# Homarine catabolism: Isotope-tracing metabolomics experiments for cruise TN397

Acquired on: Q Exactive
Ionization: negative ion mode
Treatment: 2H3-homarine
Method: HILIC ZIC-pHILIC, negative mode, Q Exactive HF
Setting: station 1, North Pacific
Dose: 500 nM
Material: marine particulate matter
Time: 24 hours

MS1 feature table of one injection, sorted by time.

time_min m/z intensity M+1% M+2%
0.63 149.0541 7.8e4 - -
0.63 139.0616 7.7e4 - -
0.63 97.0033 6.6e4 - -
0.63 199.1700 5.7e4 - -
0.63 205.0729 5.5e4 - -
0.64 91.0389 6.7e4 - -
0.64 221.1544 5.3e4 - -
0.69 63.9913 8.2e4 - -
0.75 170.9962 6.4e4 - -
0.78 158.0352 5.3e4 - -
0.80 117.0198 1.6e5 - -
0.80 116.0343 6.8e4 - -
0.80 336.3277 6.4e4 - -
0.80 243.1000 5.8e4 - -
0.80 80.0107 4.9e4 - -
0.80 227.0411 4.9e4 - -
0.81 114.9352 8.7e4 - -
0.88 151.0505 7.7e4 - -
0.89 96.0193 6.9e4 - -
0.89 95.9750 5.9e4 - -
0.91 61.0020 2.3e5 - -
0.91 85.0032 6.9e4 - -
0.92 61.0368 6.9e4 - -
0.94 80.0243 9.9e4 - -
0.94 243.1001 5.8e4 - -
0.94 160.0702 5.7e4 - -
0.95 248.7665 7.7e4 - -
0.97 61.0174 5.3e5 - -
0.97 191.0569 6.2e4 - -
0.97 199.0620 5.4e4 - -
0.98 119.0604 2.1e5 - -
0.98 117.0196 1.3e5 - -
0.98 61.0271 1.0e5 - -
0.98 166.0616 9.4e4 - -
0.98 239.1060 9.4e4 - -
0.98 154.0614 8.7e4 - -
0.98 170.0465 8.5e4 - -
0.98 137.0711 7.6e4 - -
0.98 159.0305 7.3e4 - -
0.98 179.0568 6.7e4 - -
0.98 137.0541 6.0e4 - -
0.98 227.1050 5.9e4 - -
0.98 223.0738 5.0e4 - -
0.98 132.0194 5.0e4 - -
0.98 149.0542 4.9e4 - -
1.00 200.0574 5.9e4 - -
1.03 82.0481 5.4e4 - -
1.06 116.0343 5.4e4 - -
1.09 119.0353 1.2e5 - -
1.09 61.0045 8.1e4 - -
1.09 123.0303 6.0e4 - -
1.09 230.1048 5.3e4 - -
1.10 193.0727 6.7e4 - -
1.12 68.0243 9.7e4 - -
1.12 125.0711 8.3e4 - -
1.12 157.0115 7.3e4 - -
1.12 134.0544 7.2e4 - -
1.12 66.0166 6.5e4 - -
1.12 139.0616 5.8e4 - -
1.12 229.0844 5.7e4 - -
1.13 203.0934 1.1e5 - -
1.13 176.0572 9.0e4 - -
1.13 238.1277 5.4e4 - -
1.15 187.0732 8.9e4 - -
1.23 165.0406 6.3e4 - -
1.23 129.0296 5.8e4 - -
1.24 80.0242 9.4e4 - -
1.24 170.0466 6.3e4 - -
1.24 160.0702 5.7e4 - -
1.24 103.0291 5.2e4 - -
1.26 365.0609 1.5e5 - -
1.26 379.0769 1.0e5 - -
1.26 429.0732 8.0e4 - -
1.26 445.2115 6.6e4 - -
1.27 351.0452 3.4e5 - -
1.27 315.0642 1.9e5 - -
1.27 176.0824 8.6e4 - -
1.27 169.0513 8.5e4 - -
1.27 147.0304 8.4e4 - -
1.27 126.0663 6.5e4 - -
1.27 251.1051 6.4e4 - -
1.27 191.0571 6.3e4 - -
1.27 116.0343 6.1e4 - -
1.27 147.0556 6.0e4 - -
1.27 149.0542 5.9e4 - -
1.29 301.0483 3.6e5 - -
1.29 349.2025 2.1e5 - -
1.29 155.0356 9.5e4 - -
1.29 132.0387 6.6e4 - -
1.29 105.9823 6.5e4 - -
1.29 248.7660 6.4e4 - -
1.29 131.0604 5.1e4 - -
1.30 287.0326 1.4e5 - -
1.32 158.0352 6.3e4 - -
1.32 180.0775 6.1e4 - -
1.32 119.0478 5.7e4 - -
1.33 387.1697 1.2e5 - -
1.33 239.1288 1.0e5 - -
1.33 131.0434 7.8e4 - -
1.33 251.0514 7.6e4 - -
1.33 121.0591 7.6e4 - -
1.33 236.1053 7.0e4 - -
1.33 122.0544 6.6e4 - -
1.35 237.0357 4.7e5 - -
1.35 199.1700 3.1e5 16 -
1.35 309.1712 2.7e5 - -
1.35 336.3277 7.1e4 - -
1.36 227.2016 1.1e5 - -
1.36 221.1545 8.4e4 - -
1.36 313.1815 7.2e4 - -
1.38 203.0133 1.3e5 - -
1.38 329.1279 1.2e5 - -
1.38 110.0713 7.1e4 - -
1.39 166.0616 1.2e5 - -
1.39 171.0093 1.1e5 - -
1.39 146.0463 9.1e4 - -
1.39 335.1869 9.0e4 - -
1.39 331.1918 8.5e4 - -
1.39 345.1710 8.4e4 - -
1.39 211.0735 7.2e4 - -
1.39 152.0823 7.2e4 - -
1.39 333.2078 7.1e4 - -
1.39 159.0305 6.3e4 - -
1.39 124.0588 6.3e4 - -
1.39 107.0604 5.4e4 - -
1.41 179.0708 2.9e5 - -
1.41 112.0506 1.3e5 - -
1.41 185.1542 1.3e5 - -
1.41 118.9915 1.0e5 - -
1.41 204.0888 1.0e5 - -
1.41 149.0825 1.0e5 - -
1.41 119.0104 8.6e4 - -
1.41 218.1047 8.3e4 - -
1.41 363.1819 8.2e4 - -
1.41 200.0573 6.1e4 - -
1.41 93.0194 6.0e4 - -
1.41 151.0505 6.0e4 - -
1.41 139.0616 5.4e4 - -
1.41 169.1226 5.3e4 - -
1.42 162.9817 2.7e5 - -
1.42 139.0504 1.1e5 - -
1.42 225.1132 8.6e4 - -
1.44 313.1450 9.7e4 - -
1.44 85.0032 5.9e4 - -
1.44 501.1989 5.0e4 - -
1.44 265.1082 5.0e4 - -
1.45 173.1177 1.3e5 - -
1.45 347.1870 7.3e4 - -
1.45 333.1715 7.0e4 - -
1.45 214.1093 5.3e4 - -
1.48 173.0050 3.3e5 - -
1.48 177.0915 2.4e5 - -
1.48 199.0973 1.8e5 - -
1.48 129.0147 1.3e5 - -
1.48 117.0911 1.1e5 - -
1.48 329.1763 9.0e4 - -
1.50 76.9689 1.8e5 - -
1.50 211.9118 1.4e5 - -
1.50 212.2354 7.8e4 - -
1.50 221.0819 6.9e4 - -
1.50 371.1358 6.8e4 - -
1.50 211.2784 5.6e4 - -
1.51 190.0730 2.2e5 - -
1.51 79.0290 2.0e5 - -
1.51 110.0430 2.0e5 - -
1.51 98.0349 1.8e5 - -
1.51 164.0823 1.8e5 - -
1.51 146.0545 1.1e5 - -
1.51 61.0361 1.1e5 - -
1.51 225.0075 9.6e4 - -
1.51 178.0616 9.4e4 - -
1.51 150.0300 7.9e4 - -
1.51 191.0570 7.7e4 - -
1.51 154.0613 7.3e4 - -
1.51 101.0346 6.9e4 - -
1.51 123.0302 6.9e4 - -
1.53 148.1123 7.9e4 - -
1.53 417.1770 7.1e4 - -
1.54 172.0622 3.3e5 - -
1.54 173.0226 3.2e5 - -
1.54 213.0893 1.7e5 - -
1.54 117.0198 1.6e5 - -
1.54 61.0271 1.1e5 - -
1.54 201.0889 8.5e4 - -
1.54 103.0291 8.3e4 - -
1.54 137.0711 7.7e4 - -
1.54 505.1935 7.6e4 - -
1.54 148.0701 6.9e4 - -
1.54 237.0893 6.5e4 - -
1.54 82.0481 5.3e4 - -
1.56 84.0080 2.2e5 - -
1.56 179.0344 2.0e5 - -
1.56 419.2080 1.5e5 - -
1.56 135.0303 1.3e5 - -
1.56 93.0276 1.0e5 - -
1.56 375.1666 9.0e4 - -
1.56 228.0697 8.4e4 - -
1.56 116.0343 6.2e4 - -
1.56 101.0233 5.5e4 - -
1.57 212.0175 8.9e4 - -
